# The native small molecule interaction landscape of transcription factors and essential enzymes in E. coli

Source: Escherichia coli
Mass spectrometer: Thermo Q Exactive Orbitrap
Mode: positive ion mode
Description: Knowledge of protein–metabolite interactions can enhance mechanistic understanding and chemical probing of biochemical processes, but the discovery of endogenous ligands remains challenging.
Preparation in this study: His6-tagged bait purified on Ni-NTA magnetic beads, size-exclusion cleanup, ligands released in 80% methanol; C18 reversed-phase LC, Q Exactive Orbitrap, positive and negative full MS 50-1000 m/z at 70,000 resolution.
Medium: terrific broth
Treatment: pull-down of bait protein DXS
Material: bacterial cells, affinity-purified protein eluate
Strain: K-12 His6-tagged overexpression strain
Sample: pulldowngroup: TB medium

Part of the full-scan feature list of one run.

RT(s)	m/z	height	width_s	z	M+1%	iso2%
45	224.257	2.5e4	9	-	-	-
47	156.078	7.7e4	17	-	-	-
47	194.048	4.8e4	30	-	-	-
47	302.218	4.4e4	8	-	-	-
48	403.176	5.8e4	8	-	-	-
48	352.032	4.3e4	9	-	-	-
49	415.131	6.9e4	12	-	-	-
49	456.122	2.1e4	8	-	-	-
50	235.140	6.2e4	18	-	-	-
50	363.183	5.9e4	5	-	-	-
50	1391.369	3.4e4	13	-	-	-
75	582.815	5.4e4	8	-	-	-
78	1406.946	6.3e4	12	-	-	-
81	438.019	4.5e4	7	-	-	-
83	877.815	4.7e4	8	-	-	-
84	1391.373	7.0e4	19	-	-	-
85	120.123	7.4e4	25	-	-	-
85	302.004	6.7e4	28	-	-	-
85	327.056	5.5e4	12	-	-	-
85	108.081	5.4e4	20	-	-	-
86	407.967	5.8e4	34	-	-	-
86	117.986	5.2e4	25	-	-	-
87	159.149	6.3e4	30	-	-	-
91	531.148	6.9e4	18	-	-	-
92	877.816	4.5e4	38	-	-	-
94	185.889	5.9e4	21	-	-	-
94	111.065	5.2e4	20	-	-	-
95	322.036	6.0e4	15	-	-	-
95	302.228	5.9e4	35	-	-	-
95	184.188	4.5e4	11	-	-	-
96	118.225	3.7e4	10	-	-	-
99	258.216	5.5e4	19	-	-	-
99	815.906	4.4e4	10	-	-	-
100	200.219	5.2e4	20	-	-	-
100	134.117	5.0e4	6	-	-	-
100	164.920	4.2e4	27	-	-	-
101	255.219	4.0e4	6	-	-	-
104	884.792	5.3e4	8	-	-	-
105	760.792	3.9e4	10	-	-	-
106	132.138	5.0e4	47	-	-	-
